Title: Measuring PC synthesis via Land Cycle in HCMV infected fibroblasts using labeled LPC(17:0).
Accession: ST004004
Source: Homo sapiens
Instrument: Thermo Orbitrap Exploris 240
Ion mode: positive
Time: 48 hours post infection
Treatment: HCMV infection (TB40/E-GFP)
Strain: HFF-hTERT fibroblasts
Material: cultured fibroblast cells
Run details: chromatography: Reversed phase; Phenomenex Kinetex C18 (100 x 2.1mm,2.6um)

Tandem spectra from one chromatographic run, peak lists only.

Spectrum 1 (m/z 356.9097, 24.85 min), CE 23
Dominant, over 25%:
51.0086 103.9981 270.0298 285.0087 287.0070

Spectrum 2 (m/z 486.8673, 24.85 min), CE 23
Dominant, over 25%:
52.0212 118.0128 477.7373 481.7983

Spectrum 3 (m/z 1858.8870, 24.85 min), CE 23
Dominant, over 25%:
212.4449 231.0684 307.3738 361.9264 418.2464 728.7155 944.1303 1383.9230 1401.0516

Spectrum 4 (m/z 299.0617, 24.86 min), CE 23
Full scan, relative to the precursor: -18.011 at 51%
Dominant, over 25%:
136.0150 281.0514 299.0619

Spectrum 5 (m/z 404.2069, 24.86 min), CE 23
Dominant, over 25%:
69.9126 117.9831 125.0233 147.9454 214.2000 222.8611

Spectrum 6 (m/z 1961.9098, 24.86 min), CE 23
Dominant, over 25%:
182.1913 203.0708 306.5799 307.6555 329.8308 357.4298 421.8394 516.7347 1019.6039 1082.2347 1436.5439

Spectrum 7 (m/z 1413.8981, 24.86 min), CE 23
Dominant, over 25%:
333.2423 466.0874 487.4861 585.5017

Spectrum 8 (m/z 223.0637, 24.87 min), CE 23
Dominant, over 25%:
223.0638
Intermediate, 5 to 25%:
78.0941 209.0108 218.0725

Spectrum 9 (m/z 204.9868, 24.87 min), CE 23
Dominant, over 25%:
204.9869
Intermediate, 5 to 25%:
88.9780 117.0962

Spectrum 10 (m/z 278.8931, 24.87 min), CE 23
Dominant, over 25%:
101.0755 149.1036 186.1617 196.9973 241.8394

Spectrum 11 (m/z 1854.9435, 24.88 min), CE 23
Dominant, over 25%:
158.7213 160.4636 173.7906 202.0888 247.2551 299.7176 362.7685 391.6418 402.5227 490.3266 659.7726 777.6111 1487.3521 1502.9746

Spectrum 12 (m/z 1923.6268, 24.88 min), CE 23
Dominant, over 25%:
150.0985 163.2507 186.4302 199.0591 202.0888 272.0709 288.5240 307.4724 343.2952 831.8577 907.9813 1186.6891 1188.6060 1302.6573

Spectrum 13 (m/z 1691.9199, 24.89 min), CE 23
Dominant, over 25%:
173.9507 196.5987 197.7383 259.4554 339.1895 354.9849 376.9850 856.7111 958.0111 1063.8857 1262.2917 1362.0232 1379.4175

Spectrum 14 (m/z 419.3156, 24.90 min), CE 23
Dominant, over 25%:
64.5425 67.4204 73.4927 75.3717 85.0985 111.8843 114.5579 140.5332 160.4067 175.5575 204.4707 324.3004

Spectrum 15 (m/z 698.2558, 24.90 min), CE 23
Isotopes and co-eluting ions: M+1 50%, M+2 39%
Dominant, over 25%:
107.9669 125.0057 144.8298 160.9095 205.1396 221.0838 239.0952 295.1031 299.0614 369.1220 540.6315 693.5112

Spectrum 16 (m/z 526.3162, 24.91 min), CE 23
Dominant, over 25%:
68.4331 69.5274 84.0200 84.2742 98.0132 154.3470 200.4552 223.3134 231.2948 360.5632

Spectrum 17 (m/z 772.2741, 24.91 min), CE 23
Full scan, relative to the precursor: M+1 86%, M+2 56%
Dominant, over 25%:
80.9480 100.0222 107.9666 221.0845 326.9311 340.8583 529.2030

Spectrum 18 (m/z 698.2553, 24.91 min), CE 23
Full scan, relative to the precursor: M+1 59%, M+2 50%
Dominant, over 25%:
88.9781 90.9769 91.9278 92.8715 106.1230 175.0991 184.8735 202.0657 236.1081 245.9550 297.2951 378.0816 391.4818 405.2321

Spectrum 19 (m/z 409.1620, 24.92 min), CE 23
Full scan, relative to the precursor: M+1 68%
Dominant, over 25%:
52.8070 54.6337 58.8330 98.6836 148.6871 247.6960 260.5280 268.2350 409.1621
Intermediate, 5 to 25%:
92.0062 95.2442 129.2722 270.3626

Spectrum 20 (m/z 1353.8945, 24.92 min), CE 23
Dominant, over 25%:
165.0522 202.0889 217.8670 356.3801 388.8750 509.1028 539.9984 574.8038 603.0843 783.9299

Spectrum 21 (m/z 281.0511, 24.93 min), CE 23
Dominant, over 25%:
88.9781 138.0746 226.7403 281.0510

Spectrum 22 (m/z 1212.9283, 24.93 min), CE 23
Dominant, over 25%:
156.5234 191.7771 245.4837 385.5717 1015.1410

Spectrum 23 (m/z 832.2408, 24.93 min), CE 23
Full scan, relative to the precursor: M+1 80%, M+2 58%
Dominant, over 25%:
355.0698
Intermediate, 5 to 25%:
118.9239 221.0842 239.0946 258.9371 281.0509 299.0623 429.0892 467.9309 489.0552 503.1092 602.4705 647.8033 781.9387

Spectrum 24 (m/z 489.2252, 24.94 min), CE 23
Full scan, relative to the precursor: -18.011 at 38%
Dominant, over 25%:
203.0851 489.2247
Intermediate, 5 to 25%:
78.9198 87.1142 103.8862 400.9850

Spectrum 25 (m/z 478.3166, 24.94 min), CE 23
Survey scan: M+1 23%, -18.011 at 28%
Dominant, over 25%:
55.1669 62.4907 67.1017 68.6958 69.4242 72.8403 96.4616 99.9905 101.4984 120.7671 158.5810 302.5861 396.8517 453.3235

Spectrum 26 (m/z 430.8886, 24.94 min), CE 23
Dominant, over 25%:
64.0312 109.9142 176.1453 196.1173 223.7784 240.7750 360.0302 361.0262 386.2178

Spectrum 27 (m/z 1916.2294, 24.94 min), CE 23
Dominant, over 25%:
166.5156 202.0889 292.7561 296.8477 297.4718 427.5084 764.2747 797.6337 1072.6018 1150.7028 1758.7261

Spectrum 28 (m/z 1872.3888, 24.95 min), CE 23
Dominant, over 25%:
166.4640 188.6505 206.3037 381.6456 433.6596 1111.9189 1173.9526 1754.4777

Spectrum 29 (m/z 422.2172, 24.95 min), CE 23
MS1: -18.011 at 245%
Dominant, over 25%:
155.8179 158.9296 243.9216 296.0956

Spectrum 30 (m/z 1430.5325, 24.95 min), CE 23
Dominant, over 25%:
202.0658 252.2698 348.8857 392.3214 407.9731 444.6874 485.4883 652.4774 714.3197 743.5322 1010.1945 1091.0126 1172.7220 1428.6434

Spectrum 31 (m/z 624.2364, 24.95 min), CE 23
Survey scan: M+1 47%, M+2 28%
Dominant, over 25%:
103.0175 295.1044 325.1848 526.2332

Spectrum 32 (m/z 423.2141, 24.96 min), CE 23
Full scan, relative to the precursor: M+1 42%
Dominant, over 25%:
423.2138
Intermediate, 5 to 25%:
132.1586 158.9160 264.0504

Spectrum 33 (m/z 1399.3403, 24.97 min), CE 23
Dominant, over 25%:
176.8847 199.1011 588.7001 852.6503 1282.2620

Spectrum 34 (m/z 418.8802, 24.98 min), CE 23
Dominant, over 25%:
68.9199 76.0292 80.9407 80.9884 105.1434 131.0776 156.9368 165.0591 216.9968 254.8167 351.0907

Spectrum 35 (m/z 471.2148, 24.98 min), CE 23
Dominant, over 25%:
471.2120
Intermediate, 5 to 25%:
56.9721 151.0857 251.0975 424.2308 429.7337

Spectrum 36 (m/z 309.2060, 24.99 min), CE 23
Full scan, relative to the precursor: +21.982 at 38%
Dominant, over 25%:
60.0291 110.8771 117.0544 205.0237 290.2969

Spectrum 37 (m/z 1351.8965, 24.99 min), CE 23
Dominant, over 25%:
168.4007 172.2135 177.9562 179.4584 181.5921 297.5139 512.0109

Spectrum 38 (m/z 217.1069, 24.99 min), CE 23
Dominant, over 25%:
50.0619 71.0391 120.9743 122.9192 155.0704 217.1061
Intermediate, 5 to 25%:
63.9055 78.9426

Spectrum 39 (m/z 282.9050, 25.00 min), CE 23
Dominant, over 25%:
111.9871 218.9657 261.0350

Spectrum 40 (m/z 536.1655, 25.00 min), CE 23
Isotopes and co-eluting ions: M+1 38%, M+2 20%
Dominant, over 25%:
281.0498 299.0616 415.0366 503.1077
Intermediate, 5 to 25%:
100.9414 189.1467 208.0652 302.9511 399.8843 428.8536 498.5340 504.0999

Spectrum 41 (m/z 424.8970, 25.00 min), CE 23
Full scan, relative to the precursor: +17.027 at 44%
Dominant, over 25%:
53.9461 106.1139

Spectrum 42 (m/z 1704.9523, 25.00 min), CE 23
Dominant, over 25%:
202.0889 205.6588 216.6877 260.4508 276.3092 291.3785 321.9950 1005.7280 1044.1782 1192.1603 1528.7983

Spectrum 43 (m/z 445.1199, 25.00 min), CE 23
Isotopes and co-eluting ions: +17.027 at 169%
Dominant, over 25%:
53.0534 56.0003 65.9219 69.0447 284.7171 359.0292

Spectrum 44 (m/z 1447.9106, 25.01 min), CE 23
Dominant, over 25%:
455.0511 773.0684 1026.1276 1050.5446

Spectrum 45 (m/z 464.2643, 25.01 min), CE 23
Dominant, over 25%:
67.9620 157.1907 275.0644 367.0600

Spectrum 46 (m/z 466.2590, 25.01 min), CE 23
Dominant, over 25%:
77.3207 80.5912 95.3052 98.6928 188.1152 236.4409 365.2979

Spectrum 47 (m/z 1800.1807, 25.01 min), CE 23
Dominant, over 25%:
155.1931 161.2381 181.7313 206.2977 303.8104 329.5222 413.0881 441.6579 1020.6266

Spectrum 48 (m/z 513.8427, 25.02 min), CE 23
Dominant, over 25%:
73.9084 198.1544 230.9087 307.7363 310.0565 437.1235 494.2039

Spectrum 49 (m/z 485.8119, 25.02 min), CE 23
Dominant, over 25%:
73.0403 131.9962 202.0658 322.9551 387.1345 429.8005 439.4383

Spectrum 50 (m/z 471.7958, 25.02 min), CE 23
Dominant, over 25%:
102.8954 137.1702 155.0710 456.2408

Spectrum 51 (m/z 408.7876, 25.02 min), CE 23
Dominant, over 25%:
63.0262 202.0657 244.2182

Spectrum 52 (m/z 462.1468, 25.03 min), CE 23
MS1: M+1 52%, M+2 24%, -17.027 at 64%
Dominant, over 25%:
89.1050 124.9741 160.0154 314.8449 400.6886

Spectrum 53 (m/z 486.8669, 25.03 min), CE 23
Dominant, over 25%:
58.5307 67.2102 105.3410 243.7289 369.4456

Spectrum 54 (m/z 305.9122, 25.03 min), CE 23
Dominant, over 25%:
51.0758 68.8804 84.7260 121.4183 124.9581 129.5358

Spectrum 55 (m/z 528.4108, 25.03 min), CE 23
Dominant, over 25%:
60.9752 62.9984 90.1184 113.0666 118.1339 212.9722 279.8310

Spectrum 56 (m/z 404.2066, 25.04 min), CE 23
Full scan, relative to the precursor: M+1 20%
Dominant, over 25%:
54.0895 60.3178 61.1715 63.8522 67.8337 102.6957 107.9048 181.1320 203.9549

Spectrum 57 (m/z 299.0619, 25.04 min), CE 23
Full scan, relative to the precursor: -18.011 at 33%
Dominant, over 25%:
50.1538 50.5051 52.3625 75.1493 90.8341 162.3560 228.0504 229.3277 299.0631

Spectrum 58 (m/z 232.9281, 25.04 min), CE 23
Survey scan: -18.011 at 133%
Dominant, over 25%:
54.9283 56.0162 88.9782 92.1026 232.9279

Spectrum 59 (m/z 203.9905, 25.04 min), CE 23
Dominant, over 25%:
203.9908
Intermediate, 5 to 25%:
74.0157 88.9783 111.0231 147.1531 179.2053 189.1553 195.9148

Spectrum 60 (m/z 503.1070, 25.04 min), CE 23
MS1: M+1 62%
Dominant, over 25%:
281.0514 299.0615 415.0368
Intermediate, 5 to 25%:
63.9253 72.0142 79.9835 81.8844 167.0556 239.0948 359.0293

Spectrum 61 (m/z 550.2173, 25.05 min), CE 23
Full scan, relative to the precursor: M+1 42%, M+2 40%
Dominant, over 25%:
99.9624 106.0640 180.9145 392.8173

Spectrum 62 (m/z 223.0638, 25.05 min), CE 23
Dominant, over 25%:
223.0637
Intermediate, 5 to 25%:
49.6807 50.8560 51.6301 55.1204 71.7851 76.4569 103.8296 184.6371

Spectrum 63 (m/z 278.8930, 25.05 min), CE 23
Dominant, over 25%:
80.9479 106.8830 107.1242 131.0201 256.0515

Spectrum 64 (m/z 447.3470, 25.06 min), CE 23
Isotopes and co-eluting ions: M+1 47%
Dominant, over 25%:
81.8667 96.9406 119.9783 126.0036 149.0818 200.7657 228.9346 265.9297 284.1082 286.3246 312.1231 397.3188

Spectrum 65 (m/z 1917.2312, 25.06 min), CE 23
Dominant, over 25%:
153.6848 153.7054 193.9948 197.5979 345.1243 381.0435 429.8468 991.0157 1507.0413

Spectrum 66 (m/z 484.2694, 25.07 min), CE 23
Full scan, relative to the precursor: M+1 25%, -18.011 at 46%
Dominant, over 25%:
53.2035 68.6787 82.7231 87.6705 126.3749 183.6441 204.1852 210.5393 250.7771 484.2750

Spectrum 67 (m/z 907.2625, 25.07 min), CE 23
Dominant, over 25%:
101.8761 118.8625 203.0705 245.7753 431.0877 885.4510

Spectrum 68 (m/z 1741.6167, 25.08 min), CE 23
Dominant, over 25%:
188.8187 196.3203 217.5816 240.1436 249.4180 285.6505 451.2107 603.9260 636.4836 691.0203 715.7529 792.2369 1617.5786

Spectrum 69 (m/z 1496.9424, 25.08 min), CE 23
Dominant, over 25%:
173.3470 188.9772 192.5508 232.9523 247.7385

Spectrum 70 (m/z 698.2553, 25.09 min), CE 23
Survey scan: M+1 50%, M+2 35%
Dominant, over 25%:
121.0210 158.8783 213.8858 221.0848 239.0953 295.1035 299.0599 362.7270 369.1227 438.5056 452.9919 478.8317 652.1020 686.5503

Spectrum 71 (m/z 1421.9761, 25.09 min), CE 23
Dominant, over 25%:
266.8058 348.0851 415.8725 622.1035 1350.0621 1421.9797
Intermediate, 5 to 25%:
156.1491

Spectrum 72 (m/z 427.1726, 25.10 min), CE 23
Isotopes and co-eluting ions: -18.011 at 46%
Dominant, over 25%:
427.1726
Intermediate, 5 to 25%:
214.2652 244.7348 248.7980

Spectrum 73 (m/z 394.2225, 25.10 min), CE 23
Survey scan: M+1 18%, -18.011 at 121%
Dominant, over 25%:
88.9779 93.9268 94.9497 108.0023 114.9528 126.0264 127.0999 164.0124 202.0655 228.0187 272.2092 304.8140 331.7959 357.8516

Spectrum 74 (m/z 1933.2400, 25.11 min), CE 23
Dominant, over 25%:
167.4613 176.1003 182.2697 341.0650 369.6416 438.6943 601.0090 1267.1805

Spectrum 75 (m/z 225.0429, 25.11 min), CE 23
Dominant, over 25%:
67.0141 162.0119 225.0432
Intermediate, 5 to 25%:
80.0394

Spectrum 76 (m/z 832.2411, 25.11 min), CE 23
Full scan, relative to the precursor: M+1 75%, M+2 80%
Dominant, over 25%:
299.0616 355.0700 356.0714
Intermediate, 5 to 25%:
239.0954 281.0504 389.8639 430.0891 434.7076 470.5538 504.1151 626.0234 783.3718

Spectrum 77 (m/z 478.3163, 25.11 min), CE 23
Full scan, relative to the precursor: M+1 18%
Dominant, over 25%:
106.1099 106.9181 130.0862 172.1263 235.0947 235.1090

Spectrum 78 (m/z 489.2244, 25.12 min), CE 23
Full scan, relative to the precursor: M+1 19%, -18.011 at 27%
Dominant, over 25%:
489.2249
Intermediate, 5 to 25%:
65.8847 68.0864 78.9837 105.8644 111.8771 144.0556 297.9893

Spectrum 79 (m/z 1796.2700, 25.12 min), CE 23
Dominant, over 25%:
154.0884 194.6809 202.0888 227.7926 345.1033 526.6555 689.6267

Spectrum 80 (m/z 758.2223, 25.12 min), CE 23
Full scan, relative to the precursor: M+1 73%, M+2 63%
Dominant, over 25%:
281.0512 299.0616 355.0706 359.0282 415.0362 429.0893 503.1073
Intermediate, 5 to 25%:
149.0449 167.0555 221.0845 225.0430 239.0956 341.0192 758.2240

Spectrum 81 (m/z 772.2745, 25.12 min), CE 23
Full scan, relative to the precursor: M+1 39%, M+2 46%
Dominant, over 25%:
80.9477 137.1496 217.0206 239.0957 495.3514 553.7589 695.1630 752.1849

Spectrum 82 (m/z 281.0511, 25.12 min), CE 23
Dominant, over 25%:
55.0051 75.9199 157.9118 281.0512

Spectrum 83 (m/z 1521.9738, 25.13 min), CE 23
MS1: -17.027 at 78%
Dominant, over 25%:
202.0888 323.6791 401.3114 1521.9788
Intermediate, 5 to 25%:
153.6413 161.5125 173.0244 173.2690 175.9688 271.8824 368.5936 645.9849

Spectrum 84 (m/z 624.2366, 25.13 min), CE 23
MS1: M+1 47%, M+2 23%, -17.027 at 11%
Dominant, over 25%:
71.0868 82.9594 181.9525 218.8795 239.0948 295.1035 306.6761 369.1226 431.8922 472.0766

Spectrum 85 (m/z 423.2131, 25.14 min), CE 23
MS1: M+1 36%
Dominant, over 25%:
423.2138
Intermediate, 5 to 25%:
64.9476 88.3193 90.6096 102.3994 110.5493 117.5876 190.2468 215.0982

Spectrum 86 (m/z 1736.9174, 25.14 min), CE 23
Dominant, over 25%:
211.2707 364.6921 493.0237 636.0147 707.8331

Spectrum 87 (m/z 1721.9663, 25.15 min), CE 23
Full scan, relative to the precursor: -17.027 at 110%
Dominant, over 25%:
506.6628 653.7519 718.9030 1108.5970 1721.9510

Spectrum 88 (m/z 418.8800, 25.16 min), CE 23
Dominant, over 25%:
55.9011 59.0530 102.9631 164.9415 195.2395 204.2183 204.9743 309.8118 350.8934 375.1231 387.3218

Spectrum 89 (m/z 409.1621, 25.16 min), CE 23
Dominant, over 25%:
134.0548 365.2269 409.1621
Intermediate, 5 to 25%:
145.0537

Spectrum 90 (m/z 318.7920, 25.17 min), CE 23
Dominant, over 25%:
58.7736 59.1406 63.8336 67.5449 75.6566 88.7338 109.0559 111.4571 119.6099 274.7888 280.5998

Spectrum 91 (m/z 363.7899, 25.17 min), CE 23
Dominant, over 25%:
137.0803 148.8370 209.8041
